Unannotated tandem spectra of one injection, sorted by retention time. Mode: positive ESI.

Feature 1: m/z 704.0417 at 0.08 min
{"mz": [337.1030, 466.9286, 644.0098, 645.0148, 646.0244], "rel": [30, 30, 999, 167, 33]}

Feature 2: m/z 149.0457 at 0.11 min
{"mz": [84.9583, 105.0286, 106.0065, 135.9886], "rel": [971, 860, 999, 777]}

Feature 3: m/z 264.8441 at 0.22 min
{"mz": [80.9445, 82.9387, 83.0175, 112.8913, 114.8912, 122.0670, 124.9338, 150.9712, 152.0193, 191.0364, 196.9994, 202.0620, 203.0544, 206.0480, 207.0130, 220.9315, 263.0807, 263.1147], "rel": [131, 65, 34, 518, 105, 309, 67, 46, 999, 40, 46, 50, 87, 50, 123, 50, 85, 313]}

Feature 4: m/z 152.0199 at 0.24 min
{"mz": [76.0706, 77.0726, 88.0366, 132.8873, 146.0247, 152.0222], "rel": [999, 75, 70, 35, 40, 242]}

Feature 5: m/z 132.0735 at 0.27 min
{"mz": [85.0227, 90.0503, 102.0524, 114.0627, 114.0877, 115.0418, 132.0743], "rel": [43, 292, 47, 30, 95, 33, 999]}

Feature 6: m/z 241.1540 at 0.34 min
{"mz": [128.0690, 145.0451, 152.0720, 154.0704, 162.0350, 165.0593, 168.0880, 169.0361, 177.0668, 178.9821, 195.0718, 196.0833, 197.0793, 197.1271, 211.9362, 222.0974, 234.9314, 241.1541], "rel": [22, 21, 17, 17, 17, 37, 40, 18, 21, 16, 70, 185, 38, 16, 26, 68, 21, 999]}

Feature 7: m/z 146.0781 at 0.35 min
{"mz": [85.0812, 86.0543, 100.0699, 110.0979, 119.0455, 127.0238, 128.0619, 129.0199, 134.0438, 146.0791], "rel": [114, 86, 68, 66, 140, 68, 66, 106, 91, 999]}

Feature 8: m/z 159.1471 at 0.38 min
{"mz": [86.0566, 86.0914, 98.0566, 103.1169, 104.1263, 106.9885, 113.0164, 124.9945, 142.1187, 143.1288, 148.0536, 159.1466], "rel": [47, 136, 25, 48, 12, 16, 12, 9, 109, 25, 13, 999]}

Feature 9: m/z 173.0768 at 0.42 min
{"mz": [150.0121, 173.0783], "rel": [97, 999]}

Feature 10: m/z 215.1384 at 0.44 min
{"mz": [112.0749, 136.9271, 153.0591, 153.0766, 154.0601, 154.9439, 169.1252, 191.0500, 196.0946, 215.1373], "rel": [43, 24, 28, 27, 51, 35, 35, 40, 25, 999]}

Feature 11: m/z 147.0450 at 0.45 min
{"mz": [76.0339, 86.0544, 87.0384, 101.0000, 112.0260, 118.9886, 119.0130, 128.0343, 130.0413, 147.0461], "rel": [46, 999, 240, 41, 60, 68, 201, 34, 41, 504]}

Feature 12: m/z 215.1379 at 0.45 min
{"mz": [112.0717, 115.0950, 129.1020, 149.0026, 151.0339, 154.0651, 154.9438, 155.0672, 157.0951, 171.1158, 175.1107, 177.0349, 181.1559, 199.1013, 204.0352, 215.1401], "rel": [109, 20, 78, 25, 24, 49, 23, 68, 30, 78, 123, 28, 25, 74, 26, 999]}

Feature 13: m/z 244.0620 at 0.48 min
{"mz": [132.0583, 136.9514, 163.0621, 179.0762, 181.0696, 181.1015, 182.0721, 182.9691, 199.0516, 207.1242, 217.0034, 220.0411, 227.1354, 228.0998, 242.1090], "rel": [82, 82, 122, 64, 999, 55, 58, 52, 55, 61, 67, 94, 76, 49, 49]}

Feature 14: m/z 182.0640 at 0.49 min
{"mz": [114.0641, 115.0392, 126.0272, 141.9567, 148.0374, 159.9659, 163.0665, 165.0385, 166.0481, 182.0674], "rel": [23, 21, 23, 59, 25, 100, 22, 26, 61, 999]}

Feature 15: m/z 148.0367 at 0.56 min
{"mz": [105.0197, 105.0311, 115.9216, 120.0468, 129.0094, 148.0374], "rel": [82, 93, 67, 58, 111, 999]}

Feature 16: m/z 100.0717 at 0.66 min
{"mz": [87.9995, 90.9434, 100.0715], "rel": [84, 117, 999]}

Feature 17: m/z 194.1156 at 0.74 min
{"mz": [98.9846, 129.0135, 136.9205, 145.0547, 147.0283, 151.0745, 152.9689, 154.9256, 157.0089, 165.0456, 174.9726, 177.0897, 183.0036, 194.1171], "rel": [54, 86, 42, 62, 49, 86, 52, 49, 111, 71, 39, 44, 121, 999]}

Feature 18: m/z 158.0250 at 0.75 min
{"mz": [106.9856, 112.0763, 116.9670, 124.9986, 133.9750, 134.9367, 134.9864, 138.9624, 138.9977, 140.0694, 143.0088, 155.0344, 158.0239], "rel": [190, 70, 43, 197, 89, 67, 122, 46, 50, 55, 77, 74, 999]}

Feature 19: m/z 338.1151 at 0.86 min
{"mz": [142.9431, 164.0649, 175.0823, 221.0717, 264.9641, 270.9208, 294.9947, 310.8676, 314.8180], "rel": [154, 999, 321, 147, 140, 119, 147, 126, 140]}

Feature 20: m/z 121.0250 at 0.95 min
{"mz": [120.0069, 120.0406, 121.0031, 121.0239], "rel": [191, 179, 42, 999]}

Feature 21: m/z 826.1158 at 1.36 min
{"mz": [188.0655, 205.0942, 313.9784, 420.8236, 426.7981, 432.4347, 459.9170, 460.9757, 523.7537, 540.0040, 602.0114, 622.0281, 623.0179, 625.8433, 644.0159, 647.9752, 684.6757, 712.8760], "rel": [194, 229, 60, 115, 80, 100, 75, 80, 57, 52, 55, 999, 167, 57, 57, 57, 60, 57]}

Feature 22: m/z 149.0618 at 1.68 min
{"mz": [105.0300, 131.9744, 149.0589], "rel": [165, 70, 999]}

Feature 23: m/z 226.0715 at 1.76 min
{"mz": [136.0704, 137.0750, 151.0058, 151.0357, 152.0468, 158.9932, 163.9332, 181.9511, 184.9658, 185.0378], "rel": [56, 80, 59, 999, 109, 74, 50, 92, 124, 59]}

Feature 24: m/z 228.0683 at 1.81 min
{"mz": [105.0229, 150.0555, 167.0640, 181.0708, 181.9506, 183.0266, 186.9532, 197.0047, 198.0815, 204.9796, 214.0546, 228.0694], "rel": [42, 87, 69, 71, 58, 55, 174, 58, 69, 45, 55, 999]}

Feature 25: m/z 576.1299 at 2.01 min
{"mz": [180.0642, 192.0317, 210.0421, 218.0125, 228.0523, 236.0218, 254.0317, 272.0451, 327.1020, 345.1143, 397.0704, 398.0753, 415.0826, 416.0826, 417.0852], "rel": [68, 87, 49, 57, 32, 94, 122, 42, 51, 47, 341, 87, 999, 170, 57]}

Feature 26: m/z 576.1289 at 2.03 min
{"mz": [105.0301, 180.0648, 192.0334, 218.0156, 236.0242, 254.0331, 272.0428, 309.0908, 327.0975, 353.0826, 397.0706, 398.0743, 399.0787, 415.0829, 416.0851, 417.0833], "rel": [43, 51, 44, 38, 111, 167, 45, 33, 32, 35, 422, 45, 31, 999, 188, 61]}

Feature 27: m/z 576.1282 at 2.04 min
{"mz": [105.0279, 174.0212, 180.0630, 192.0303, 210.0443, 217.9974, 228.0582, 236.0230, 254.0298, 255.0333, 327.0884, 353.0804, 371.0825, 397.0684, 398.0744, 415.0812, 416.0838, 417.0941], "rel": [32, 41, 93, 49, 71, 31, 54, 75, 152, 35, 35, 33, 49, 445, 128, 999, 188, 35]}

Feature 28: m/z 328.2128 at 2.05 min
{"mz": [85.0231, 105.0154, 105.0285, 110.0589, 121.0997, 146.0660, 152.0678, 167.1004, 171.1164, 184.0999, 197.1286, 206.8632, 251.1248, 252.0028, 263.3135, 276.0337, 304.9080, 328.2122], "rel": [181, 59, 83, 106, 121, 67, 188, 77, 67, 62, 85, 57, 284, 54, 62, 62, 59, 999]}

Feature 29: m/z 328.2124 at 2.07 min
{"mz": [86.0909, 106.0466, 121.0966, 133.1011, 152.0669, 155.0724, 180.0995, 189.1170, 206.9708, 207.0364, 209.0329, 251.1212, 267.0997, 274.0260, 308.0024, 311.1681, 326.0392, 328.2113], "rel": [49, 100, 79, 45, 61, 51, 43, 45, 43, 43, 47, 100, 45, 59, 43, 53, 134, 999]}

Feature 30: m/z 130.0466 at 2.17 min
{"mz": [84.0393, 130.0471], "rel": [580, 999]}

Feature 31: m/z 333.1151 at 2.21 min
{"mz": [121.0856, 127.1448, 128.0733, 149.0573, 150.0573, 151.0519, 169.0585, 177.0500, 178.0578, 210.1100, 226.0911, 260.0593, 267.1460, 275.1062, 275.9759, 284.0997, 296.1888, 333.1160], "rel": [24, 26, 30, 442, 74, 29, 30, 88, 35, 22, 24, 22, 32, 111, 23, 34, 27, 999]}

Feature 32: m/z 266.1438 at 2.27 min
{"mz": [85.0226, 101.0706, 105.0098, 105.0298, 129.0584, 130.0472, 136.0717, 147.0716, 181.0150, 195.0391, 199.0319, 207.0635, 217.0271, 244.9881, 248.0826, 248.9738, 249.1047, 262.9902], "rel": [320, 155, 170, 204, 354, 999, 456, 393, 131, 146, 155, 417, 131, 233, 141, 184, 150, 184]}

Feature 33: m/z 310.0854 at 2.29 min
{"mz": [84.0401, 99.0435, 130.0273, 130.0472, 181.0422, 182.0458, 199.0258, 226.9668, 244.9771, 262.9881, 267.7488, 281.0042, 282.0030, 285.9942, 287.0108, 299.0040, 304.0081, 310.0824], "rel": [52, 36, 36, 284, 999, 150, 40, 44, 59, 31, 34, 53, 45, 55, 44, 33, 38, 256]}

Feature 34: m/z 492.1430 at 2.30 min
{"mz": [182.0602, 183.0737, 185.0598, 227.0630, 251.0686, 252.9172, 260.0895, 262.9850, 266.0647, 281.1806, 287.0307, 292.1930, 316.1106, 317.1060, 413.0690, 421.3966, 488.9791, 492.1440], "rel": [83, 29, 26, 26, 31, 30, 38, 30, 26, 37, 45, 41, 319, 35, 31, 34, 40, 999]}

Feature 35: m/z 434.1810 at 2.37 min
{"mz": [113.0206, 149.0562, 157.0634, 170.0717, 185.0986, 199.1113, 200.1163, 211.1107, 237.0087, 240.1323, 258.0945, 258.1454, 259.1623, 268.1337, 326.0508, 340.1255, 356.7404, 434.1820], "rel": [14, 12, 14, 15, 15, 283, 34, 13, 16, 35, 14, 257, 15, 13, 10, 11, 11, 999]}

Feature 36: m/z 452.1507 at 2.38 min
{"mz": [152.0868, 165.0964, 284.1374, 285.1419, 286.1469, 299.1578, 300.1659, 301.1678, 331.1310, 332.1343, 452.1510], "rel": [97, 53, 20, 265, 60, 41, 618, 90, 196, 51, 999]}

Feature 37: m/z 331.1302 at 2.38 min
{"mz": [123.0804, 149.0554, 151.0858, 180.0420, 182.0568, 253.1039, 272.1477, 272.1989, 273.1508, 283.1302, 285.1452, 297.1483, 299.1693, 311.1654, 314.0997, 315.0938, 316.1114, 331.1295], "rel": [35, 168, 32, 33, 51, 36, 94, 34, 40, 66, 68, 51, 61, 39, 62, 42, 144, 999]}

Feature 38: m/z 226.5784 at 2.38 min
{"mz": [76.0154, 88.0340, 120.0070, 120.0780, 122.0228, 123.0311, 136.0734, 150.0883, 151.0822, 152.0871, 152.9874, 153.9950, 166.0663, 168.0991, 180.0469, 181.0399, 182.0456, 183.0435], "rel": [205, 75, 133, 109, 257, 144, 80, 222, 145, 131, 89, 87, 999, 103, 68, 303, 584, 91]}

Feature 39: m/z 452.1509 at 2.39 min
{"mz": [149.0827, 152.0883, 165.0956, 270.1179, 271.1624, 282.1527, 284.1306, 285.1429, 286.1428, 299.1570, 300.1672, 301.1670, 331.1306, 332.1373, 452.1493], "rel": [30, 155, 21, 26, 34, 28, 38, 316, 49, 59, 646, 92, 225, 42, 999]}

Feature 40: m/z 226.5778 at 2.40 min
{"mz": [89.0407, 104.9957, 120.0099, 120.0763, 122.0236, 123.0277, 147.0429, 150.0891, 152.0858, 155.0655, 166.0668, 167.0409, 168.0986, 181.0370, 182.0486, 183.0445, 207.0687, 214.1217], "rel": [85, 82, 72, 59, 102, 114, 55, 333, 172, 67, 999, 52, 72, 206, 216, 62, 75, 72]}

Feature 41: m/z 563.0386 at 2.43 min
{"mz": [176.9174, 250.1685, 258.1830, 283.1324, 293.0138, 293.1386, 294.0096, 295.0096, 301.0897, 311.0209, 331.1221, 363.0645, 402.0209, 415.0156, 449.0423, 496.2737, 525.0370, 531.0166], "rel": [115, 67, 67, 73, 999, 78, 84, 118, 67, 76, 64, 70, 70, 78, 90, 67, 70, 78]}

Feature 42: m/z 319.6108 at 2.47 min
{"mz": [85.0243, 86.0258, 102.0524, 130.0617, 131.0645, 140.9822, 144.0979, 145.0522, 176.0696, 198.9167, 199.0795, 257.0839, 260.0891, 271.0417, 288.0715, 288.1401, 299.1590, 300.1673], "rel": [850, 88, 131, 999, 164, 88, 158, 104, 515, 85, 140, 104, 859, 85, 101, 85, 85, 256]}

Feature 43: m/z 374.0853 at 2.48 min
{"mz": [149.0591, 198.0515, 199.0184, 199.0547, 374.0838], "rel": [44, 999, 87, 120, 269]}

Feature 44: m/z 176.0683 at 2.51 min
{"mz": [87.0390, 88.0167, 113.0695, 130.0625, 131.0677, 132.0007, 151.9381, 152.9468, 168.0432, 176.0682], "rel": [56, 102, 80, 999, 186, 68, 56, 56, 75, 665]}

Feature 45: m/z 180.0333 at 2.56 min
{"mz": [105.0307, 132.9771, 134.0813, 150.0511, 157.0378, 165.0117, 166.0476, 168.0641, 172.1687, 180.0334], "rel": [40, 61, 54, 201, 61, 276, 36, 56, 58, 999]}

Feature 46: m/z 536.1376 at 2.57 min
{"mz": [134.0427, 149.0652, 212.0434, 306.9082, 326.1181, 327.1245, 360.1033, 361.1047, 362.1106, 388.0707, 406.8529, 425.3912, 453.0852, 457.7427, 462.1516, 474.9463, 517.2737, 536.1338], "rel": [46, 71, 51, 35, 39, 68, 999, 191, 52, 36, 39, 47, 42, 37, 47, 39, 51, 502]}

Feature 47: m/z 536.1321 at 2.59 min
{"mz": [118.9849, 180.0619, 181.0401, 232.9685, 284.8678, 357.1622, 358.7910, 360.1057, 361.1093, 362.1060, 386.9895, 415.1783, 454.0470, 459.0897, 479.8156, 517.2857, 534.3098, 536.1298], "rel": [66, 66, 66, 85, 66, 76, 71, 999, 272, 83, 66, 87, 97, 78, 85, 92, 123, 326]}

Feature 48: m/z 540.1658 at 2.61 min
{"mz": [149.0805, 152.0920, 262.0942, 269.1481, 285.1404, 299.1562, 300.1672, 301.1668, 317.1096, 331.1352, 380.8722, 416.9230, 435.4893, 437.1299, 537.1052, 537.1495, 538.1609, 540.1667], "rel": [59, 92, 41, 41, 173, 41, 487, 169, 46, 59, 49, 41, 46, 77, 46, 52, 65, 999]}

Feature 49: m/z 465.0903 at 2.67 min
{"mz": [227.1238, 267.0964, 286.2032, 287.1275, 288.1336, 289.1380, 295.0946, 296.1010, 299.0933, 313.1033, 326.0597, 337.1144, 344.0683, 392.0433, 462.2307, 463.1555, 463.2355, 465.0882], "rel": [149, 126, 120, 999, 140, 136, 357, 169, 114, 337, 178, 107, 428, 136, 295, 224, 149, 571]}

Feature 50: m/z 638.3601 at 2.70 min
{"mz": [159.0938, 232.0932, 285.1538, 300.1706, 313.1514, 331.1315, 331.1620, 333.1388, 466.7315, 486.3084, 543.3244, 544.3109, 575.1826, 576.1904, 577.1802, 632.0188, 632.7042, 638.3598], "rel": [95, 130, 185, 149, 114, 293, 274, 225, 144, 100, 149, 109, 652, 95, 215, 130, 144, 999]}

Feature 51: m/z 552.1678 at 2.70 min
{"mz": [136.0706, 152.0865, 193.0854, 213.0544, 228.0313, 285.1431, 286.1449, 299.1451, 300.1654, 301.1679, 320.8722, 326.0770, 413.0421, 449.0083, 477.9153, 479.7227, 482.2074, 552.1601], "rel": [117, 376, 81, 92, 78, 384, 198, 86, 999, 120, 92, 70, 67, 67, 72, 95, 78, 735]}

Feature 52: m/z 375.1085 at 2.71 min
{"mz": [128.0584, 141.0148, 145.0018, 149.0562, 169.0624, 171.0774, 172.0820, 211.0754, 213.0897, 249.0924, 293.0884, 311.0914, 371.0089, 375.1100], "rel": [38, 68, 35, 44, 30, 999, 233, 99, 60, 45, 58, 48, 49, 202]}

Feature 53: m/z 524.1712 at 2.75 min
{"mz": [149.0800, 152.0878, 165.0964, 182.0638, 224.8847, 257.1448, 285.1391, 286.1411, 299.1593, 300.1673, 301.0423, 301.1740, 302.1414, 452.4227, 461.1273, 521.1108, 524.1694], "rel": [68, 211, 69, 72, 27, 58, 439, 62, 68, 883, 32, 228, 40, 31, 27, 28, 999]}

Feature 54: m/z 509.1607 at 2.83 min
{"mz": [121.0844, 134.0990, 152.0875, 285.1416, 286.1531, 300.1643, 301.1792, 302.1810, 311.0052, 332.0098, 333.1370, 343.0657, 371.0688, 384.9661, 429.9734, 449.0388, 449.1100, 509.1609], "rel": [115, 147, 259, 884, 85, 999, 144, 92, 79, 95, 157, 75, 85, 82, 79, 82, 79, 976]}

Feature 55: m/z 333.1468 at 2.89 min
{"mz": [120.0776, 136.0731, 149.0570, 150.0591, 150.0892, 151.0970, 152.0873, 168.1025, 182.0627, 183.0647, 184.0649, 299.1649, 300.1658, 301.1716, 318.1283, 331.1257, 331.2212, 333.1461], "rel": [27, 17, 75, 33, 143, 75, 126, 67, 348, 57, 23, 14, 137, 21, 14, 32, 14, 999]}

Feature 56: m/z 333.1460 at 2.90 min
{"mz": [120.0746, 136.0728, 149.0582, 150.0902, 151.0965, 152.0873, 153.0883, 166.0265, 168.1028, 182.0621, 183.0642, 184.0574, 272.9692, 299.1647, 300.1671, 301.1704, 331.1290, 333.1463], "rel": [19, 16, 58, 103, 74, 156, 14, 29, 41, 299, 66, 35, 12, 17, 79, 18, 52, 999]}

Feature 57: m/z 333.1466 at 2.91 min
{"mz": [105.0269, 120.0751, 136.0736, 149.0583, 150.0877, 151.0951, 152.0871, 153.0903, 166.0336, 182.0613, 184.0620, 295.2010, 299.1663, 300.1658, 313.1690, 316.1145, 331.1295, 333.1477], "rel": [20, 19, 15, 146, 94, 82, 79, 21, 28, 250, 24, 23, 17, 87, 15, 25, 231, 999]}

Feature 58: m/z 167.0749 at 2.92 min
{"mz": [84.9550, 126.9811, 131.0004, 136.0740, 143.9970, 149.0085, 149.0425, 150.0882, 151.0981, 162.0026, 164.0416], "rel": [257, 175, 126, 759, 246, 142, 142, 142, 999, 104, 98]}

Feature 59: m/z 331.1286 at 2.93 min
{"mz": [120.0781, 149.0591, 150.0607, 151.1002, 152.0860, 182.0597, 231.1317, 257.8707, 258.1324, 266.9705, 283.1318, 283.2069, 289.8644, 298.1515, 299.1462, 300.1622, 316.1155, 331.1306], "rel": [32, 113, 50, 34, 54, 83, 34, 30, 66, 25, 31, 26, 26, 34, 30, 25, 54, 999]}

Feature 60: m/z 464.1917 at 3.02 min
{"mz": [137.0449, 138.0870, 141.0140, 203.0353, 203.0694, 231.2112, 260.9008, 286.1450, 287.0830, 288.1249, 288.1597, 289.1634, 291.1898, 352.9678, 368.8440, 371.0108, 410.9966, 464.1950], "rel": [40, 38, 33, 40, 254, 35, 57, 37, 41, 73, 999, 237, 35, 49, 35, 35, 38, 923]}

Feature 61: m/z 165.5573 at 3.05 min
{"mz": [84.9531, 110.0860, 113.9616, 124.0823, 125.0447, 125.0541, 125.9827, 139.0095, 154.0502, 163.0509], "rel": [400, 674, 500, 500, 599, 999, 599, 674, 974, 724]}

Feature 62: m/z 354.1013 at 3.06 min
{"mz": [86.1011, 171.0389, 189.0549, 207.1049, 217.0316, 248.1264, 251.0112, 251.1790, 269.0065, 270.0125, 273.1303, 274.1440, 275.1421, 320.2489, 323.1538, 339.0116, 348.0009, 354.1017], "rel": [63, 32, 213, 46, 31, 34, 31, 35, 35, 31, 32, 909, 52, 41, 45, 56, 49, 999]}

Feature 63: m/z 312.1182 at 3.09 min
{"mz": [85.0229, 121.0954, 123.1121, 149.0588, 149.0915, 162.1113, 167.0768, 209.0010, 230.0664, 243.0693, 250.0299, 251.1345, 252.1295, 253.1502, 273.0122, 285.1259, 310.2030, 312.1222], "rel": [186, 94, 38, 178, 68, 38, 50, 50, 62, 48, 39, 103, 42, 85, 39, 41, 589, 999]}

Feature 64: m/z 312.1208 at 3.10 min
{"mz": [85.0237, 107.0825, 144.0986, 149.0572, 149.0929, 167.1040, 251.1274, 310.2009, 312.1199], "rel": [188, 41, 47, 51, 103, 40, 93, 999, 592]}

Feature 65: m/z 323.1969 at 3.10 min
{"mz": [86.0313, 102.0882, 134.9995, 171.0895, 183.0000, 213.1280, 215.1449, 228.1489, 231.1001, 262.1480, 280.0336, 283.1107, 287.2235, 294.9112, 298.9591, 300.9201, 321.2355, 323.1966], "rel": [76, 93, 69, 65, 134, 251, 76, 103, 72, 72, 69, 72, 76, 72, 110, 76, 82, 999]}

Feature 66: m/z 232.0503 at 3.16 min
{"mz": [158.0706, 170.0698, 185.0948, 186.0982], "rel": [31, 56, 999, 131]}

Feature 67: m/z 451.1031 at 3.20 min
{"mz": [99.1159, 104.1034, 185.0981, 221.0027, 243.0103, 254.9978, 275.0644, 275.1267, 276.0471, 276.0783, 277.1670, 278.0689, 296.9725, 317.0915, 355.1644, 390.1342, 417.0764, 451.1003], "rel": [63, 63, 119, 111, 71, 61, 999, 119, 103, 100, 63, 63, 74, 77, 63, 74, 69, 431]}

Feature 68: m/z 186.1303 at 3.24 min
{"mz": [95.0105, 121.0555, 121.0830, 127.0921, 143.1157, 144.9442, 144.9890, 145.1002, 155.0305, 162.9968, 163.1122, 164.1180, 165.1086, 181.1031, 181.1266, 181.9385, 186.1265], "rel": [91, 75, 68, 80, 61, 66, 41, 282, 77, 55, 999, 89, 46, 48, 71, 36, 319]}

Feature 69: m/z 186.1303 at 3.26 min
{"mz": [83.0890, 84.9460, 127.0919, 128.9388, 131.9725, 135.0761, 139.9951, 144.9825, 145.1065, 149.9371, 163.1121, 163.9395, 166.9721, 177.0916, 181.0130, 181.1283, 182.1302, 186.1314], "rel": [73, 67, 466, 96, 54, 80, 67, 86, 96, 70, 999, 134, 73, 64, 109, 297, 51, 220]}

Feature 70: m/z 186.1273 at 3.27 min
{"mz": [75.0210, 89.0345, 127.0880, 127.9936, 143.0924, 145.1052, 147.0990, 163.0033, 163.1130, 164.1116, 165.0479, 181.1257, 186.1283], "rel": [65, 33, 82, 31, 38, 150, 33, 70, 999, 45, 38, 264, 108]}

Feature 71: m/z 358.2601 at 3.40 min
{"mz": [83.0760, 137.1299, 155.0151, 155.1388, 155.1588, 163.1475, 170.1026, 175.1436, 203.1415, 221.1299, 243.2048, 274.8554, 278.9266, 301.2132, 323.0073, 345.0144, 347.0293, 358.2625], "rel": [56, 115, 66, 124, 111, 50, 66, 54, 52, 43, 56, 47, 54, 68, 68, 47, 52, 999]}

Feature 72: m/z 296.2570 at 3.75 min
{"mz": [127.9607, 128.9514, 152.8916, 161.0130, 194.9590, 194.9824, 219.1412, 224.9464, 226.9107, 230.9100, 255.0087, 261.2262, 274.9095, 279.1957, 288.9330, 290.0248, 296.2556], "rel": [74, 80, 68, 77, 61, 58, 61, 61, 68, 80, 86, 111, 52, 71, 98, 80, 999]}

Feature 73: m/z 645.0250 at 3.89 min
{"mz": [155.0157, 159.0215, 312.9298, 336.7133, 337.0811, 337.1103, 406.7577, 473.0018, 477.0446, 503.1102, 542.8297, 545.4988, 562.8497, 569.2192, 574.0333, 578.9868, 607.1198, 643.0771], "rel": [699, 999, 965, 699, 866, 699, 699, 866, 766, 766, 732, 732, 766, 699, 766, 832, 932, 699]}

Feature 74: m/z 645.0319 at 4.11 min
{"mz": [80.9392, 157.9780, 161.0556, 267.1554, 291.0406, 343.0434, 363.0678, 364.8520, 507.7649, 519.6295, 535.4141, 542.7977, 543.0168, 544.0004, 549.0850, 551.9949, 553.9142, 584.8912], "rel": [432, 702, 513, 594, 999, 675, 594, 648, 567, 594, 513, 675, 621, 729, 675, 540, 621, 594]}

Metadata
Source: Homo sapiens
Instrument: maXis
Material: urine
Clinical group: healthy
Project: DrugMetabolism
